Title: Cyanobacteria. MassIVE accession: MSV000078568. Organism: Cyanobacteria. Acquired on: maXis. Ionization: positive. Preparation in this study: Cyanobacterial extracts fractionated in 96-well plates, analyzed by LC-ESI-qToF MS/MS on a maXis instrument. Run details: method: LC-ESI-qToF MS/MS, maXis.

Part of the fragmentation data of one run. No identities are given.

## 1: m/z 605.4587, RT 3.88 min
283.166   100, 284.169   24, 343.224   14, 345.239   14, 346.243   5

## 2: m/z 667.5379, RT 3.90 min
345.240   100, 346.242   22, 343.224   15

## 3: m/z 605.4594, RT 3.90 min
283.167   100, 345.237   35, 284.170   23, 346.239   11

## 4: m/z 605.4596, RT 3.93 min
283.167   100, 345.241   22, 284.170   19, 343.225   5

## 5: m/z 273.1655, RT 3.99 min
130.971   100, 184.939   100, 173.132   98, 147.027   95, 257.254   95, 243.130   86, 160.127   81, 271.140   81, 186.101   80, 240.133   78,
239.085   77, 233.101   73, 179.092   69, 215.902   69

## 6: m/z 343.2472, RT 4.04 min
341.208   100, 265.195   20, 283.165   18, 223.147   18, 133.084   12, 267.207   11, 303.158   11, 325.218   9, 243.137   8, 242.117   8,
115.959   7, 263.125   7, 295.193   7, 107.080   7

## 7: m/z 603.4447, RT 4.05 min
283.166   100, 341.206   24, 343.223   18, 284.170   15, 342.214   13, 107.967   7, 273.156   6, 285.170   6, 344.234   5, 217.118   5,
600.746   5, 436.859   5, 133.058   5, 357.212   5

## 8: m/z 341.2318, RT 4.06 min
283.165   100, 339.195   38, 261.189   33, 284.171   31, 265.197   29, 121.103   22, 306.870   21, 244.896   20, 212.975   20, 283.200   20,
170.948   19, 172.905   19, 135.000   19, 293.187   19

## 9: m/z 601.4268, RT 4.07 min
283.166   100, 341.209   71, 343.223   30, 284.170   26, 344.229   11, 342.210   11, 340.194   10, 558.110   7, 475.543   7, 381.339   7,
555.312   7, 556.062   7, 347.255   6, 553.789   6

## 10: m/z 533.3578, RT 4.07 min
283.167   100, 273.146   42, 284.171   30, 274.140   8, 533.359   6, 86.991   5, 364.084   4, 291.942   4

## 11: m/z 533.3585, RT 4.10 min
283.167   100, 273.145   34, 284.173   13, 274.152   8, 498.504   7, 168.101   6, 253.161   5, 273.108   5, 531.309   5, 357.174   4,
533.364   4, 155.082   4, 401.235   4, 234.076   4

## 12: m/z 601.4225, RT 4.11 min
283.166   100, 341.209   63, 343.222   43, 342.209   29, 341.172   27, 284.169   19, 342.172   6, 332.006   6, 343.271   6, 198.869   5,
323.207   5, 247.038   5, 273.145   5, 280.921   5

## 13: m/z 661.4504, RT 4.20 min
341.172   100, 341.207   80, 343.226   58, 342.212   21, 344.227   20, 342.170   13, 343.179   13, 283.175   6, 345.226   5, 189.084   5,
534.161   4, 262.919   4, 361.241   4, 339.183   4

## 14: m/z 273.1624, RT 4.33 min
271.236   100, 271.083   79, 271.135   55, 271.172   55, 175.149   50, 211.980   49, 218.108   48, 190.073   46, 147.049   44, 225.221   43,
230.958   42, 255.179   42, 158.966   41, 213.976   41

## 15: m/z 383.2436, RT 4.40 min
323.196   100, 144.075   53, 199.147   49, 165.135   43, 329.000   43, 365.195   43, 219.106   42, 381.204   42, 161.100   42, 364.428   42,
197.132   41, 264.904   41, 278.850   41, 210.007   40

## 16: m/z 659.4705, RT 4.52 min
341.209   100, 342.211   15, 339.190   11, 255.898   7, 340.199   6, 151.917   5, 512.891   5, 332.249   5, 490.030   5, 613.970   5,
283.170   5, 295.148   5, 327.158   5, 435.220   5

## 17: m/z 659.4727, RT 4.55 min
341.207   100, 342.209   24, 339.193   13, 343.212   10, 339.160   5, 497.808   5, 168.970   5, 326.906   4, 471.730   4, 337.225   4,
341.110   4, 343.038   4

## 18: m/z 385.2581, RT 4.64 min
342.224   100, 383.211   92, 133.085   60, 344.154   55, 343.222   52, 325.220   47, 306.217   46, 274.097   45, 315.882   45, 342.196   44,
371.069   42, 319.044   41, 329.063   41, 330.056   41

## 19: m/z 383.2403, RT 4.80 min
343.224   100, 344.222   15, 241.155   10, 285.216   10, 159.120   9, 301.695   9, 323.197   9, 147.118   9, 381.293   8, 133.101   8,
349.875   8, 332.201   8, 303.235   8, 352.156   8

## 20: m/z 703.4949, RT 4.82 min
383.220   100, 384.223   24, 343.224   15, 323.196   15, 387.252   8, 283.208   5, 385.232   5, 197.127   5, 324.203   4

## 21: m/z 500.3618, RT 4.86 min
322.198   100, 331.212   76, 331.708   70, 358.224   57, 340.214   53, 322.706   50, 313.203   47, 349.226   43, 377.198   39, 391.181   37,
349.718   36, 340.712   35, 440.186   34, 199.078   33

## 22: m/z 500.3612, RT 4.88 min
331.208   100, 331.709   52, 349.716   44, 322.203   40, 340.216   37, 291.127   29, 377.197   26, 359.197   25, 375.158   21, 313.700   20,
341.701   20, 249.140   19, 203.145   19, 251.066   19

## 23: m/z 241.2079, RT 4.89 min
189.102   100, 180.098   47, 198.107   33, 171.092   28, 210.120   23, 203.142   19, 201.116   15, 157.050   14, 143.036   13, 172.094   10,
230.122   9, 105.010   9, 146.070   9, 194.190   9

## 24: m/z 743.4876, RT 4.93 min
383.218   100, 323.195   33, 440.197   16, 384.225   16, 386.237   12, 385.228   10, 422.182   9, 423.211   9, 363.212   7, 127.105   7,
539.310   7, 425.227   6, 235.042   6, 423.338   6

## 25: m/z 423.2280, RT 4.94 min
343.224   100, 344.225   31, 345.226   11, 361.231   7, 383.221   6, 349.718   6, 405.195   6, 421.252   5, 157.105   5

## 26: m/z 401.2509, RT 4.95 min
343.223   100, 344.225   17, 399.212   16, 285.218   13, 303.230   13, 367.186   10, 399.308   8, 355.187   7, 304.232   7, 345.235   7,
286.218   6, 344.288   6, 361.232   5, 377.197   5

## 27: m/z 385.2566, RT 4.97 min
343.224   100, 383.219   63, 344.225   22, 325.213   15, 345.234   14, 361.233   8, 323.194   8, 266.164   7, 343.690   6, 305.258   6,
362.238   6, 345.056   6, 245.993   6, 209.081   6

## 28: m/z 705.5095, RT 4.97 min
385.235   100, 383.220   33, 386.237   28, 325.210   26, 387.242   20, 343.227   14, 345.239   13, 384.222   10, 431.929   8, 479.209   7,
385.302   7, 324.201   7, 125.083   7, 341.175   6

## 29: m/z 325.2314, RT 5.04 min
323.195   100, 285.279   86, 207.126   80, 183.230   72, 169.209   69, 303.290   69, 101.990   65, 257.087   64, 269.098   63, 277.094   57,
173.124   53, 159.119   52, 129.092   51, 266.873   49

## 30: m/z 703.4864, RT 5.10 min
325.212   100, 326.216   28, 327.223   16, 401.233   12, 385.233   12, 357.197   8, 293.986   8, 218.125   7, 341.220   7, 506.880   7,
343.225   7, 395.082   7, 300.921   7, 327.150   7

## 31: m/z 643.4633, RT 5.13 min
325.214   100, 326.221   21, 339.193   12, 342.205   11, 340.198   10, 341.203   10, 399.185   8, 324.205   8, 325.673   7, 328.238   7,
253.179   7, 484.850   7, 375.206   6, 325.303   6

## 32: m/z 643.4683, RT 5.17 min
325.213   100, 326.219   27, 341.208   17, 323.200   10, 339.184   9, 329.246   8, 203.082   8, 343.236   7, 282.145   7, 252.088   7,
443.452   7, 606.410   7, 265.172   6, 324.901   6

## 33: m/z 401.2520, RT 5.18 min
383.218   100, 325.213   89, 341.207   63, 323.204   41, 399.211   37, 326.218   28, 324.201   27, 342.209   26, 384.217   21, 343.214   19,
315.155   19, 171.114   18, 209.136   17, 146.075   14

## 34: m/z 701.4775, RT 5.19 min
383.219   100, 325.212   63, 341.208   60, 385.234   31, 323.198   22, 384.218   18, 326.219   17, 324.199   16, 339.195   14, 386.243   13,
401.235   11, 226.952   9, 340.193   7, 327.228   7

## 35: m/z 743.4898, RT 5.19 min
383.219   100, 385.232   44, 384.223   26, 386.244   16, 325.204   14, 323.197   9, 237.133   7, 379.857   6, 287.954   6, 448.222   6,
460.091   6, 441.278   6, 421.196   6, 305.199   5

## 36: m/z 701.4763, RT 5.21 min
383.218   100, 341.209   76, 385.234   62, 323.199   40, 325.213   21, 342.214   20, 384.220   16, 324.205   15, 339.191   9, 386.234   9,
343.218   9, 340.191   7, 387.244   5, 256.154   5

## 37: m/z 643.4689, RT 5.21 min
325.213   100, 341.208   43, 323.198   42, 326.217   38, 324.202   12, 641.413   9, 174.102   6, 342.216   6, 375.010   5, 283.159   5,
344.228   5, 507.139   4, 267.133   4, 398.129   4

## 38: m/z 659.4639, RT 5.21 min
341.209   100, 323.197   49, 324.204   24, 148.049   20, 342.212   19, 339.193   13, 174.098   9, 343.218   7, 340.197   6, 325.211   6,
359.224   4

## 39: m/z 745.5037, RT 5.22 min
383.219   100, 385.234   62, 384.221   31, 386.238   18, 323.197   12, 325.213   7, 328.112   6, 387.247   6, 447.211   5, 226.949   5,
357.197   4, 368.316   4, 453.058   4, 408.197   4

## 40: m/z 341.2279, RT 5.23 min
323.198   100, 324.204   51, 174.102   23, 256.143   22, 339.191   13, 227.138   8, 325.207   7, 320.690   4, 241.153   4

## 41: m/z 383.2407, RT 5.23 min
325.211   100, 323.201   56, 327.232   47, 287.236   37, 339.711   34, 341.209   33, 328.235   32, 342.209   31, 191.141   30, 324.200   29,
327.262   24, 354.708   24, 304.234   22, 341.003   22

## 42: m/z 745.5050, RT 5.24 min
383.219   100, 385.235   65, 386.239   20, 384.221   20, 325.212   11, 382.204   6, 326.219   4, 429.263   4, 297.936   4, 381.218   4,
452.212   4

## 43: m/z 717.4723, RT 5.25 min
357.201   100, 339.193   37, 399.212   36, 367.192   28, 384.217   24, 359.219   24, 340.197   23, 358.203   19, 383.225   17, 381.201   17,
342.213   15, 148.051   15, 273.144   15, 385.229   12

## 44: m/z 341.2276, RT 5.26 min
323.198   100, 324.203   78, 174.101   34, 339.193   21, 256.144   12, 228.146   10, 325.207   10, 281.147   6, 296.175   5, 227.140   5,
283.166   5, 281.187   4, 283.205   4, 162.098   4

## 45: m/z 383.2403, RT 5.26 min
325.215   100, 323.197   49, 327.231   37, 341.207   35, 324.204   33, 343.221   32, 182.114   31, 322.203   31, 321.193   29, 244.899   28,
213.159   26, 321.232   25, 203.139   23, 154.075   22

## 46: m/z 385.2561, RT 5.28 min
383.220   100, 325.211   9, 327.230   8, 326.216   5, 323.203   4

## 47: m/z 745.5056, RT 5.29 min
385.234   100, 383.217   53, 386.241   18, 384.222   13, 387.244   11, 325.210   11, 427.253   6, 446.155   5, 426.263   4, 412.167   4,
410.145   4

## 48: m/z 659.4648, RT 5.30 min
341.209   100, 323.198   41, 342.211   20, 324.203   15, 339.192   7, 148.049   6, 325.208   5

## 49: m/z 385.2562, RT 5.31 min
383.221   100, 327.227   50, 325.209   49, 199.147   27, 326.219   19, 133.079   18, 256.139   18, 342.205   17, 190.075   17, 201.083   16,
228.195   16, 324.230   16, 109.111   16, 298.207   16

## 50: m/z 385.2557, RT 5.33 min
325.215   100, 327.228   87, 328.232   77, 383.229   74, 234.076   58, 277.883   55, 209.948   54, 258.143   53, 345.253   51, 179.089   48,
241.170   48, 255.095   48, 169.098   47, 239.089   47

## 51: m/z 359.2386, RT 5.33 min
357.200   100, 340.185   97, 145.068   67, 257.191   67, 183.114   65, 299.199   56, 195.112   56, 213.169   51, 301.219   50, 209.130   48,
257.089   48, 258.159   48, 197.188   45, 185.096   44

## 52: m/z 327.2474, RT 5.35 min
325.214   100, 248.970   62, 135.115   48, 167.085   48, 325.170   44, 131.089   42, 287.235   41, 183.122   39, 300.038   39, 134.076   36,
265.209   36, 103.072   35, 187.151   35, 284.208   35

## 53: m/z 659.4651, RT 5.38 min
341.209   100, 342.212   20, 309.181   11, 323.197   6

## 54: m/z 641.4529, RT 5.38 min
323.196   100, 341.207   41, 324.201   26, 325.209   13, 327.228   9, 342.211   8, 309.180   7, 283.169   5

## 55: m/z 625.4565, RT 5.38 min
323.198   100, 309.182   44, 325.207   14, 324.201   13, 310.187   5, 326.229   5, 487.305   4, 245.147   4, 311.183   4

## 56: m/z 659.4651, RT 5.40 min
341.210   100, 342.212   28, 309.182   18, 323.198   7

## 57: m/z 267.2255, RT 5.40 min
185.134   100, 225.163   99, 211.149   97, 169.100   83, 239.175   83, 197.132   77, 171.119   63, 145.097   59, 105.068   59, 213.164   54,
147.115   51, 172.118   50, 133.102   48, 183.116   43

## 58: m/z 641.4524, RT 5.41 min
323.198   100, 324.201   38, 341.207   29, 309.184   20, 325.210   17, 342.212   12, 327.227   4

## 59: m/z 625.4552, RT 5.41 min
309.182   100, 323.198   88, 310.183   56, 324.201   22, 325.208   21, 297.184   9, 306.179   9, 363.201   9, 283.169   9, 136.049   9,
429.143   9, 326.224   8, 226.937   8, 323.153   8

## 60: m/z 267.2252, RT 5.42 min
225.162   100, 197.131   100, 185.132   98, 145.102   69, 183.115   65, 265.193   58, 211.148   57, 171.117   43, 209.137   42, 239.178   34,
169.101   33, 173.131   32, 143.082   32, 199.149   29
